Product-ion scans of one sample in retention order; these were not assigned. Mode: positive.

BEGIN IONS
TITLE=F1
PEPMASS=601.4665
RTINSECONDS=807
135.0099 90
150.1252 308
165.1645 86
274.1145 85
297.2732 85
319.2374 93
558.4634 82
559.4187 84
560.5610 85
598.3983 82
598.5249 106
599.4784 140
599.5234 82
601.4672 999
END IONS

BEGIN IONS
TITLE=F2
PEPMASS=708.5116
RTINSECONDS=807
150.1263 252
439.1968 369
495.2681 664
496.2725 356
551.3247 559
552.3221 165
553.3372 186
607.3902 211
608.3922 160
663.4521 777
664.4583 328
665.4523 168
705.5637 198
708.5087 999
END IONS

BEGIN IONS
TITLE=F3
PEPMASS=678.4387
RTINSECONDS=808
135.0025 110
150.1266 177
189.1469 66
200.9523 81
212.1002 65
219.2106 69
404.9258 69
463.3007 258
464.3113 142
465.3062 67
474.9490 69
489.3195 142
490.3256 95
678.4392 999
END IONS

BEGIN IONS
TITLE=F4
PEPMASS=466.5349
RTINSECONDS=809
135.0018 23
168.0131 14
226.9470 13
230.2419 20
242.2831 43
243.2979 13
282.2733 13
443.8974 14
444.9043 14
449.3651 14
463.3492 48
464.3558 108
464.4255 36
466.5345 999
END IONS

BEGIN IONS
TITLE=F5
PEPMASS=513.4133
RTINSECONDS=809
119.0593 44
226.9500 41
243.9420 58
469.3301 56
469.4496 44
475.3163 64
510.3190 55
510.5773 63
511.2937 47
511.3383 49
511.3963 60
511.5094 56
511.5595 58
513.4117 999
END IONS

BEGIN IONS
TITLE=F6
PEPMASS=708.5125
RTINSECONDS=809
173.0772 196
184.0748 145
383.1369 140
439.2047 248
440.2158 208
495.2654 999
496.2665 328
497.2765 115
551.3312 450
552.3315 158
607.3851 320
663.4507 787
664.4589 476
708.5093 771
END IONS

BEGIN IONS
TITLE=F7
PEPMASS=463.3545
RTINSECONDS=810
128.1426 61
133.0940 67
164.9880 62
201.1616 63
226.9491 62
242.2811 116
283.1635 59
313.0063 63
326.9463 58
421.3193 57
460.3831 67
461.3377 472
461.3916 78
463.3545 999
END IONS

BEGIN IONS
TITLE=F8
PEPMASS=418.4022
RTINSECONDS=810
149.0303 58
149.1353 61
151.1471 55
167.0291 54
216.9223 56
223.1501 65
226.9467 69
228.1425 60
337.2459 69
371.3281 49
403.3369 62
416.3067 109
416.4273 95
418.4012 999
END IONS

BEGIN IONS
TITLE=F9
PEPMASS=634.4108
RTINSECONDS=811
150.1241 283
158.9619 101
343.2111 104
347.2119 94
362.9163 102
419.2768 411
420.2802 168
430.9119 146
445.2920 185
631.4582 88
631.5889 101
632.5249 95
632.6046 98
634.4097 999
END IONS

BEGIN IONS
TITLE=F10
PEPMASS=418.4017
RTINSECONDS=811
149.0226 801
155.0872 163
158.9640 169
161.1051 226
167.9873 198
199.1513 169
208.0131 189
216.9216 169
221.0502 186
223.1493 215
226.9491 215
236.9248 163
293.1700 229
418.4032 999
END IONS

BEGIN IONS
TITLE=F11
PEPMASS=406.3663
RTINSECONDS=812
135.0017 85
145.1016 53
160.1188 52
166.0582 46
184.0719 131
184.8930 44
209.1310 53
225.1671 58
229.9103 53
264.2645 57
266.1919 41
300.0898 41
404.2044 52
406.3647 999
END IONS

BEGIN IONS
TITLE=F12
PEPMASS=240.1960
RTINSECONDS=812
109.0654 68
114.0894 67
121.1026 88
125.0996 78
152.1150 55
166.1223 77
180.1716 62
181.1608 121
182.1638 75
196.1072 102
222.1846 57
224.1440 55
226.1387 59
240.1943 999
END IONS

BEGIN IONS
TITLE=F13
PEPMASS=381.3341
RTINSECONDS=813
93.0699 166
102.0549 135
106.9495 153
107.9699 153
135.0052 140
158.9625 140
177.0570 135
217.1703 171
257.2737 155
323.3323 181
366.3652 145
367.3521 522
379.2040 148
381.3319 999
END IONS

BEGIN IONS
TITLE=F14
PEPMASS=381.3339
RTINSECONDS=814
107.9646 78
137.0070 58
150.1340 77
202.1336 69
203.1337 63
212.1407 67
226.9545 69
255.9284 60
315.0728 67
365.3047 56
367.1709 81
379.1990 106
379.3139 114
381.3325 999
END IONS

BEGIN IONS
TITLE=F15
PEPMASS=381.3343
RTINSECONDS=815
90.9795 55
133.1009 54
138.1322 45
160.0762 42
169.9924 41
187.1080 40
232.0338 45
243.9296 64
245.2275 46
295.2146 47
308.2885 54
378.1974 42
378.3329 53
381.3329 999
END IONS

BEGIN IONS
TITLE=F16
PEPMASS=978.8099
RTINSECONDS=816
226.9533 76
270.9768 92
306.9795 69
431.3289 59
436.8728 58
441.2975 175
442.2961 168
443.3190 69
451.3586 56
472.1151 58
560.5006 999
561.5038 342
562.5079 97
586.0533 50
END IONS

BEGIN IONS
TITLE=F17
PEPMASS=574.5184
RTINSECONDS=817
116.0500 234
150.1270 232
171.0105 135
172.1166 259
197.1371 150
227.2146 141
441.2951 581
467.3834 141
473.0992 161
475.1044 391
507.0829 141
571.5004 206
572.5038 349
574.5192 999
END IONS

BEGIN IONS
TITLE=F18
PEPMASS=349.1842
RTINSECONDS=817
124.9969 63
125.0970 77
129.9943 40
184.0732 92
193.0868 68
239.1109 71
336.1760 69
347.1486 77
349.1827 999
END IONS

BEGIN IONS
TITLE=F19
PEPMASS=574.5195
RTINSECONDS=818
136.0073 142
150.1281 158
157.0870 290
222.2324 142
250.1668 153
387.2885 175
406.1436 178
425.3729 158
441.2929 592
442.2943 178
571.5176 140
572.0408 147
572.5236 272
574.5187 999
END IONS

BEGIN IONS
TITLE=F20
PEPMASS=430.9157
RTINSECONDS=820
90.9757 141
116.0471 127
158.9628 127
184.0679 159
184.9825 125
223.1353 105
226.9500 999
267.2139 148
294.9377 118
334.9583 110
357.8161 132
410.3538 134
428.4199 168
429.3133 235
END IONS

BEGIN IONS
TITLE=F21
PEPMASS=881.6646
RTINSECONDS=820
216.9213 100
217.1059 386
218.1065 135
345.2049 112
353.9041 100
441.2991 464
442.3024 255
461.3384 404
462.3434 222
463.3528 999
464.3574 374
466.3617 111
466.5345 868
467.5361 264
END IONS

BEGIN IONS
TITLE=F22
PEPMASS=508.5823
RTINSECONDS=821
270.3112 60
315.1401 39
381.3272 39
441.2974 777
442.2998 316
443.2996 44
465.3153 83
468.3414 38
468.5070 38
470.2317 54
493.5594 38
505.5648 39
506.4676 180
508.5793 999
END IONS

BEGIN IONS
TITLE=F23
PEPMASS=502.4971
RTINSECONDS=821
93.0757 113
107.9709 118
172.1148 126
204.0857 176
226.9552 200
441.2991 257
442.3047 152
459.3235 134
460.3255 158
461.3315 465
463.3524 636
464.3581 203
500.4120 210
502.4944 999
END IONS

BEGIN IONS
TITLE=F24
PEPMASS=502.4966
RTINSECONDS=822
136.1125 453
167.9950 252
184.8958 119
216.9168 111
226.9511 250
319.3120 156
337.3189 122
420.3677 115
459.3196 230
461.3307 258
463.3537 999
464.3530 199
500.5190 162
502.4922 674
END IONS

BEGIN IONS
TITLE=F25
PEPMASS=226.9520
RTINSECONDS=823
97.1044 999
111.1160 596
141.9854 854
143.9604 660
167.1397 821
168.1421 709
185.1070 789
188.8077 467
198.1162 805
199.1203 451
210.1079 580
211.1217 725
225.0837 628
225.1370 692
END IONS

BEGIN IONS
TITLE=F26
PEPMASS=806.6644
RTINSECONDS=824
135.0056 75
150.1245 117
171.0058 80
184.0720 119
200.9630 125
234.9683 73
315.1577 104
360.2407 71
388.3534 74
441.2962 999
442.2982 262
443.2994 111
449.0445 71
467.5252 92
END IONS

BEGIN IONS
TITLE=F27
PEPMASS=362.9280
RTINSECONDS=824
116.1049 90
128.1110 150
130.1214 102
158.9636 691
200.1986 119
226.9511 820
227.9522 114
254.1011 104
284.2947 999
296.8615 102
298.1350 104
304.1407 102
307.2271 98
361.1451 121
END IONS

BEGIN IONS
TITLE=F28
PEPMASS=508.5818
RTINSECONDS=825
156.1357 62
271.2390 62
441.2935 386
442.2993 107
443.3157 66
464.3644 41
469.3468 50
470.2311 41
505.4561 76
505.5200 42
506.3696 50
506.4669 139
506.5742 69
508.5800 999
END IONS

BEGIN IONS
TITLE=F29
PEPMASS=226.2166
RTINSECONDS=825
97.1005 146
125.9733 99
128.1436 153
130.0034 59
143.9581 97
158.9626 122
161.9702 158
167.1799 151
181.1535 132
196.0906 104
208.1596 82
212.1206 122
224.1949 113
226.2156 999
END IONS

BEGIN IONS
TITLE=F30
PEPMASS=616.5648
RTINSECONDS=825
150.1270 559
172.1137 112
173.0902 86
336.9500 96
413.0876 115
465.9474 87
546.3098 83
595.2527 82
613.4711 126
613.5649 111
614.4040 115
614.4774 127
614.5662 181
616.5656 999
END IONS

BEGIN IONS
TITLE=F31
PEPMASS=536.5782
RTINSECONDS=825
135.0079 79
199.1857 94
264.2661 422
282.2805 668
283.2592 113
284.2958 158
285.2957 130
300.2891 249
445.3358 122
520.5051 313
521.5146 128
533.4696 121
534.4920 296
536.5764 999
END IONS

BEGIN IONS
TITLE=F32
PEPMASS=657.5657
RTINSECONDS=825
107.0835 170
111.1160 155
121.1018 235
136.0119 172
150.1288 595
223.9705 161
265.2526 182
268.0862 225
339.2902 999
361.2084 165
603.5358 760
604.5347 319
605.5383 145
655.4052 155
END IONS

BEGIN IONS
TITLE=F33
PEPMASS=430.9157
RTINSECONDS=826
105.0686 121
150.1237 110
158.9636 383
168.9974 142
226.9514 999
321.1604 102
346.9709 123
358.2566 108
393.3287 119
393.3790 121
428.3416 131
428.4240 114
429.3162 254
429.3834 125
END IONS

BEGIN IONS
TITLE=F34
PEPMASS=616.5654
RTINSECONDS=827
136.1101 73
150.1278 148
217.1059 55
237.9756 47
239.9804 56
310.3112 57
411.1117 68
612.6635 43
613.5438 38
614.4085 50
614.4703 59
614.5599 65
614.6058 51
616.5631 999
END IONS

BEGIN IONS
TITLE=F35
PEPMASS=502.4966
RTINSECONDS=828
156.1367 43
199.1800 114
216.9200 43
217.1850 46
441.2950 61
455.4223 75
456.4221 69
459.3198 53
461.3399 182
463.3492 91
464.3586 97
500.3999 52
500.4282 50
502.4959 999
END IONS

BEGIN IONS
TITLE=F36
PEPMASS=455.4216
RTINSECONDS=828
156.1369 458
191.0842 72
199.1800 999
200.1817 176
217.1906 346
270.9570 78
283.2705 117
320.0022 128
413.2694 70
417.3007 67
452.4264 135
453.3185 113
453.4386 99
455.4204 331
END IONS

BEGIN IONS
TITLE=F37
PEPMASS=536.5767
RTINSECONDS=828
150.1260 263
252.2675 154
264.2676 892
282.2777 250
284.2923 224
300.2851 223
346.2026 287
502.5064 250
520.5042 539
521.5063 314
533.4582 166
534.3197 215
534.5497 204
536.5789 999
END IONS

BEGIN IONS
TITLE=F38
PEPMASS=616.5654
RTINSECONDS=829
107.9667 32
136.1083 52
150.1272 123
164.1446 63
173.0838 29
219.0958 32
242.1828 33
268.9690 28
311.3150 29
350.1924 29
613.4749 50
614.2877 33
614.5632 84
616.5630 999
END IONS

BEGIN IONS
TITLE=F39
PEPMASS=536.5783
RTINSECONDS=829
175.0635 136
215.9639 132
264.2671 586
265.2708 205
284.2935 188
300.2899 274
494.3495 136
497.3746 180
520.5060 442
533.3230 154
533.4899 134
534.3188 219
534.5008 294
536.5742 999
END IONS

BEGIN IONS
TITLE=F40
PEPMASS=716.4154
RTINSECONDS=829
150.1263 262
226.9488 76
252.2613 61
270.9763 64
285.9566 80
301.1356 63
361.9615 61
401.2253 81
430.9182 94
466.1364 80
536.5075 105
699.5604 61
714.0014 64
716.4122 999
END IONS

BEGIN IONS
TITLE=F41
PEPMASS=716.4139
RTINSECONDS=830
150.1268 270
161.1129 85
173.1179 77
226.9541 147
252.2711 92
264.2654 168
285.0255 77
381.2305 77
447.9085 118
448.9185 75
698.5540 163
699.5593 82
714.6187 86
716.4120 999
END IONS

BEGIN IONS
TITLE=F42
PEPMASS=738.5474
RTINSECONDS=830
135.0005 115
150.1291 334
151.1313 145
173.0765 88
189.1445 77
200.9446 77
226.9532 103
322.9609 77
474.9465 86
484.3319 111
557.9449 93
734.6012 82
736.4026 78
738.5500 999
END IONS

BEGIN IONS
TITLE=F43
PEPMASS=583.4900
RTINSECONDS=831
135.0036 189
148.0850 187
150.1280 641
151.1309 175
172.1151 182
226.9470 182
335.1372 205
381.1374 311
537.5772 224
541.4371 224
543.4477 182
580.4933 238
581.4770 466
583.4899 999
END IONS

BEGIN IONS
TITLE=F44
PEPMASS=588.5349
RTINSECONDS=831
150.1277 443
164.0820 147
353.1549 211
354.1554 119
381.1277 227
383.1294 340
452.8401 108
545.4671 150
585.4590 174
585.5148 153
586.2211 361
586.4564 313
586.5208 372
588.5338 999
END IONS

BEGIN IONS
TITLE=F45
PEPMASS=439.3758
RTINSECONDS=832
116.0489 22
122.0948 24
129.9876 23
172.1143 21
218.9193 24
270.9705 20
283.2639 20
305.1832 22
401.0202 22
422.3414 19
436.4838 32
437.2328 29
437.3595 57
439.3746 999
END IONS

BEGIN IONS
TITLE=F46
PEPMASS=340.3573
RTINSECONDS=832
95.0853 46
102.0913 91
125.0971 41
130.1261 39
135.0059 101
186.1810 51
191.1836 38
270.9738 51
301.0703 42
302.1418 43
323.3286 50
338.2740 37
338.3376 43
340.3566 999
END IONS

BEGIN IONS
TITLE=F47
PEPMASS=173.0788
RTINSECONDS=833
148.9799 107
154.0679 107
159.0957 119
162.0818 123
171.1041 128
173.0784 999
END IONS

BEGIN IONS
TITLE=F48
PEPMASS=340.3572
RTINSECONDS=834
104.0979 95
135.0042 187
184.8906 69
214.2186 80
239.1604 62
263.2328 84
270.9807 79
271.1540 86
280.2676 88
338.1129 58
338.2520 138
338.2849 69
338.3343 86
340.3553 999
END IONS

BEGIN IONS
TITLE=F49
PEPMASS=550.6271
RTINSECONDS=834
150.1283 125
174.1091 117
234.0360 125
293.1871 137
295.1444 145
345.2422 121
366.3710 129
502.9954 123
508.5397 123
532.5684 125
547.4630 157
547.4971 188
548.5161 450
550.6232 999
END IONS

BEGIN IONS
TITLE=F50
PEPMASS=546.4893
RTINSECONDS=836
136.1118 128
150.1271 567
151.1325 136
175.1479 118
253.8793 120
257.2262 116
268.2614 116
272.9922 120
502.4995 128
543.4268 154
543.4723 223
543.5120 120
544.4819 237
546.4914 999
END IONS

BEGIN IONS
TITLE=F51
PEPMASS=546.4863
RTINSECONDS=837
116.0557 75
132.9861 75
148.1139 84
150.0920 74
150.1279 343
226.9528 76
270.9721 72
273.2223 79
503.4942 85
509.5667 77
544.3021 77
544.4885 244
544.5436 102
546.4827 999
END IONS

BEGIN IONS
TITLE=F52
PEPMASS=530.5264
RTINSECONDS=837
158.9603 123
219.0340 138
226.9481 233
263.1746 129
268.9672 133
330.3160 129
386.2553 127
489.4121 129
491.3452 125
492.4351 144
527.4229 144
528.4415 251
528.5488 243
530.5237 999
END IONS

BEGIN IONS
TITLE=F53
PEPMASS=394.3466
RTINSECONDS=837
93.0815 103
106.0665 98
133.0688 103
134.0969 201
135.0042 89
172.1085 98
270.9801 101
271.1538 127
322.2530 141
323.2451 105
323.3148 98
343.7828 101
390.9277 98
394.3462 999
END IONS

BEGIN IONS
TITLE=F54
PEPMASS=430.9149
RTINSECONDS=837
135.0042 96
158.9635 300
167.9925 94
173.1256 96
226.9512 999
228.9549 108
268.1211 112
296.1077 126
350.2893 110
385.3447 104
386.3553 102
393.3181 130
428.3434 100
429.3209 174
END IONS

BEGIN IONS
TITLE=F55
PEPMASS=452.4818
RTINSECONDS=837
109.1029 77
116.0492 97
129.9875 72
156.0852 71
228.2307 115
256.2634 245
257.1367 78
257.2656 126
259.1671 72
270.2762 75
313.3328 75
314.8646 75
450.4096 149
452.4811 999
END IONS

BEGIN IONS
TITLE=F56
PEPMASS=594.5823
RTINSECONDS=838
150.1288 97
269.1259 26
283.2588 34
310.3093 999
311.3130 186
312.3170 48
328.3217 342
329.3251 94
499.2886 25
555.4591 27
591.5417 137
592.4736 37
592.5753 71
594.5865 107
END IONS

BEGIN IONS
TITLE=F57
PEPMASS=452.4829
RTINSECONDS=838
156.1773 72
200.1983 72
218.9222 71
228.2320 77
237.1150 89
256.2657 85
257.2645 73
268.1148 73
284.2900 71
360.3355 83
449.3187 76
450.3463 100
450.3943 201
452.4830 999
END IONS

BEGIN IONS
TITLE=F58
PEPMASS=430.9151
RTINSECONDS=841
158.9674 102
167.9901 205
226.8670 91
226.9521 999
295.9265 97
311.2908 80
346.3081 101
377.3004 95
383.3629 80
385.3442 106
390.3814 88
428.2941 99
428.3675 99
429.3513 104
END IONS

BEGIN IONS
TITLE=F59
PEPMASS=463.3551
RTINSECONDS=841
153.1258 115
195.0592 201
200.9565 116
214.2577 128
228.0797 139
236.0620 124
242.2836 131
270.3101 210
377.1999 116
393.1664 113
430.4082 113
461.3394 381
461.4524 124
463.3503 999
END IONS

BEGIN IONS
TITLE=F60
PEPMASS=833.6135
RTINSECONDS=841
150.1263 195
217.1071 135
264.9827 110
355.0736 122
359.2296 110
429.2900 106
440.4203 120
508.2313 116
545.3712 112
608.8921 126
626.3308 116
669.9485 110
767.5919 135
833.6098 999
END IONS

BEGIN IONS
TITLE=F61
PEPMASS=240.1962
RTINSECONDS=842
107.0836 39
108.0848 38
108.9015 34
125.0972 108
152.1043 55
152.1227 57
163.1478 41
175.0295 27
180.1747 52
181.1579 146
182.1650 84
212.1267 52
222.1868 39
240.1951 999
END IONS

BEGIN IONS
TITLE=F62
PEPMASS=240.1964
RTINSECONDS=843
95.0854 46
144.0993 59
152.1047 107
153.1604 55
170.1225 45
180.1695 57
181.1578 121
182.1686 47
183.1038 39
209.1144 50
211.1222 46
222.1838 42
238.1400 68
240.1963 999
END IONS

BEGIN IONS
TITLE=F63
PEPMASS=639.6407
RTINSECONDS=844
136.1190 187
150.1264 260
152.1375 172
184.8882 164
226.9520 182
227.9597 162
310.3143 999
328.3210 400
373.0067 162
418.2496 218
594.5820 589
597.5023 175
599.4922 235
637.5320 230
END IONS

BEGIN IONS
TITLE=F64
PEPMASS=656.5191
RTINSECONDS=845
150.0532 95
150.1277 909
151.1329 106
177.0125 83
322.2176 87
522.9540 101
588.5318 999
589.5345 541
590.5468 127
591.4832 94
613.4421 135
616.3204 85
653.5308 174
654.5958 87
END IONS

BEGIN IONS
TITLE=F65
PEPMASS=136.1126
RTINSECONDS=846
93.0547 25
104.0488 14
105.0585 13
106.0653 59
107.0650 7
107.0794 13
118.0639 21
120.0821 64
120.9933 7
121.0890 191
122.0926 34
132.0812 10
134.0944 50
136.1121 999
END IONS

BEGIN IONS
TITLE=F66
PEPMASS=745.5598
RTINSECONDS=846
150.1277 706
151.1319 190
200.9506 130
211.0901 117
243.1781 105
271.2588 107
311.2871 115
338.1824 143
401.2376 118
526.0802 105
589.5615 118
674.6022 186
675.6086 198
745.5576 999
END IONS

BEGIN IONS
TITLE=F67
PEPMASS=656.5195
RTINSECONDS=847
135.1083 56
136.1121 58
141.0905 56
150.1274 395
375.2349 59
452.1879 51
492.4594 60
588.5311 999
589.5373 402
590.5317 100
594.1610 68
615.4912 97
654.0746 80
654.6024 158
END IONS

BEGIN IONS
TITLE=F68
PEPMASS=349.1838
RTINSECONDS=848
151.0911 81
164.1407 100
165.1494 103
181.1002 74
307.2730 66
331.1453 68
349.1800 999
END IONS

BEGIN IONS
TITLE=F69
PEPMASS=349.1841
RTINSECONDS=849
137.0937 90
164.1434 66
311.1261 63
316.1521 67
323.1509 67
343.1935 57
347.1052 58
347.1312 81
347.1646 110
347.2536 55
347.3203 61
349.1824 999
END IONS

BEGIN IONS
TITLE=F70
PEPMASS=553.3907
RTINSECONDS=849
116.0517 155
174.1277 120
226.9512 137
310.3368 125
509.5504 121
511.1884 172
513.4055 185
550.5352 199
550.6281 999
551.3511 158
551.4241 150
551.5332 137
551.6251 518
553.3887 460
END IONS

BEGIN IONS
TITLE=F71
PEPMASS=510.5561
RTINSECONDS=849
217.1065 25
228.2440 23
256.2633 150
257.2673 37
257.3160 25
282.3185 24
283.2609 34
284.2960 94
469.3397 26
470.3386 34
471.3583 49
508.4852 60
508.5461 999
510.5555 180
END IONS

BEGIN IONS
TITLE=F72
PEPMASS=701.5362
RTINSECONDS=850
136.1142 408
150.1281 712
185.1318 174
201.0520 151
217.1050 921
226.9555 155
371.0107 158
632.5779 181
633.5093 172
635.5110 261
658.3633 172
682.4472 153
698.4773 231
701.5312 999
END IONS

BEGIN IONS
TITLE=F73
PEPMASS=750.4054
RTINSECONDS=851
150.1275 230
164.1408 87
226.9493 152
370.2406 91
588.5368 87
616.5605 247
653.3278 95
693.3568 118
709.3806 999
709.4677 91
710.3840 510
711.3777 739
712.3840 170
748.5795 97
END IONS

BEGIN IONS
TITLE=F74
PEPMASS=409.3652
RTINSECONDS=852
95.0854 69
128.1451 66
135.0022 59
145.1021 58
171.9809 65
227.1776 73
272.2467 76
276.0560 58
282.1369 61
351.3226 77
367.2406 91
388.9243 95
407.2146 75
409.3638 999
END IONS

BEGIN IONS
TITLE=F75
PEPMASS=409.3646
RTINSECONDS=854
135.0040 155
157.0966 83
187.1437 86
216.9188 79
240.0972 102
243.9549 95
298.1700 86
335.2650 83
349.3036 94
365.3132 79
366.9698 76
407.2280 103
407.3351 145
409.3637 999
END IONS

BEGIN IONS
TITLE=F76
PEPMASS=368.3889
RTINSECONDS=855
97.1025 18
107.9689 19
130.1591 90
140.1418 22
156.1375 20
236.2363 18
247.9967 22
256.2626 82
257.2582 18
312.3283 149
313.3295 36
323.1719 24
366.3737 19
368.3880 999
END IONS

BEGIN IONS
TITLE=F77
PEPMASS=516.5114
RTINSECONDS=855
135.0112 74
135.1111 114
136.0028 59
150.1276 999
151.1328 186
243.9485 57
304.1029 60
314.1766 56
412.1218 64
477.3246 64
513.4040 130
513.4491 64
514.4367 125
516.5062 257
END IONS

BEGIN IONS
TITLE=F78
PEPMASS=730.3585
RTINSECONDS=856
150.1291 553
151.1317 286
164.1432 280
172.1148 202
181.1403 143
204.0854 197
212.1060 199
240.9736 150
338.1565 303
370.1256 546
525.2565 184
595.9430 147
727.4627 217
730.3521 999
END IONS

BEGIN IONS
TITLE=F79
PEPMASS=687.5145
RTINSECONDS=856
121.1050 109
150.1277 717
151.1294 170
428.2391 117
608.7300 112
616.5660 373
617.5629 256
619.5301 999
620.5288 248
632.5562 135
684.6240 147
685.4425 192
685.5303 170
685.9758 111
END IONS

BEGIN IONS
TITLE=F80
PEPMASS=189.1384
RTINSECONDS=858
106.0646 78
134.0975 803
135.1061 95
136.1119 121
145.0900 118
148.1079 91
149.1196 898
150.1240 91
159.0896 102
173.1101 109
174.1260 248
175.0943 112
175.1295 100
189.1403 999
END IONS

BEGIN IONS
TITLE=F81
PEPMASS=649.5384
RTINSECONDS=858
116.0580 75
147.1154 74
150.1280 655
172.1139 109
207.1761 76
264.2675 126
323.2525 193
324.2554 114
584.4893 81
646.5928 87
647.4543 204
647.5322 217
647.6401 117
649.5378 999
END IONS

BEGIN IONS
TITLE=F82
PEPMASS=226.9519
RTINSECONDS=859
111.1141 666
121.1094 916
140.9984 866
158.9624 733
166.1663 749
167.1760 683
168.0701 816
184.2040 966
185.2129 882
196.1104 633
197.1066 999
224.0521 600
224.1385 799
225.0363 783
END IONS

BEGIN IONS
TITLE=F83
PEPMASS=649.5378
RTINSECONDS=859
150.1284 999
151.1332 176
172.1191 166
189.0515 91
323.2567 196
359.2160 137
361.2342 109
447.9156 134
610.4991 113
611.5273 89
647.4491 121
647.4691 134
647.5162 171
649.5392 708
END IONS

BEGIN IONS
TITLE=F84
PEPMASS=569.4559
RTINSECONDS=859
150.1268 507
158.9632 279
269.2273 259
282.2781 619
283.2777 478
294.9362 305
300.2819 492
310.3087 823
311.3115 446
328.3251 262
362.9302 403
567.4245 305
567.4456 262
569.4521 999
END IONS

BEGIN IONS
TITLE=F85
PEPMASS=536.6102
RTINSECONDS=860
109.0968 133
129.9887 131
199.9697 158
266.9626 142
282.3124 148
284.2936 152
330.2224 131
341.2933 137
494.5270 125
497.3837 212
533.4349 129
533.4977 235
534.5082 187
536.6112 999
END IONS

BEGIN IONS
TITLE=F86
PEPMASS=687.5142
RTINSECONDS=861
136.1103 378
150.1267 999
151.1295 216
164.1415 216
172.1192 235
189.1357 252
317.2062 188
616.5582 224
617.5613 357
619.5276 725
620.5294 297
684.4417 195
685.4368 164
685.5558 240
END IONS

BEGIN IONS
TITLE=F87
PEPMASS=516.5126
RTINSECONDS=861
108.0745 273
135.0043 397
217.0977 305
226.9532 407
309.9852 476
310.3130 818
311.3121 310
358.3087 347
447.2128 277
476.3985 467
513.5056 291
514.4335 809
514.5137 448
516.5120 999
END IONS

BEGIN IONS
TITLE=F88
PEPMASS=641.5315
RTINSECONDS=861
136.1114 191
150.1289 999
151.1314 228
159.0332 164
172.1155 218
310.3186 428
407.1920 166
595.5744 193
598.4686 164
599.4835 312
638.5748 325
639.4121 264
639.4521 216
641.5312 892
END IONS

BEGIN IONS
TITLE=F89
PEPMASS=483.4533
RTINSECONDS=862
156.1413 338
199.1801 999
200.1829 185
201.2042 123
217.1905 469
443.3302 156
444.3366 193
445.3499 204
480.4608 205
480.5432 148
481.3469 155
481.4561 434
481.5492 112
483.4518 917
END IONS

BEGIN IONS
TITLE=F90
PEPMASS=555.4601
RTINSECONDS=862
136.1119 96
150.1279 113
158.9647 108
226.9537 62
243.9361 96
486.3707 57
515.4307 87
516.5067 72
541.4742 67
552.5453 115
552.6315 61
553.4451 202
553.6661 84
555.4593 999
END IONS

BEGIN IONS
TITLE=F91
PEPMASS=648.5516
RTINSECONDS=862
150.1287 999
151.1339 123
164.1431 181
172.1121 158
264.2761 140
284.2944 78
311.2943 84
359.2238 88
645.1781 95
645.4572 110
645.5445 97
645.6025 109
646.4372 94
648.5499 509
END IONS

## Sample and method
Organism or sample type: Actinomyces naeslundii
MS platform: maXis
Time: 72 h
Material: bacterial culture extract
Medium: SHI medium
Study: Actinomyces naeslundi oral isolate
Accession: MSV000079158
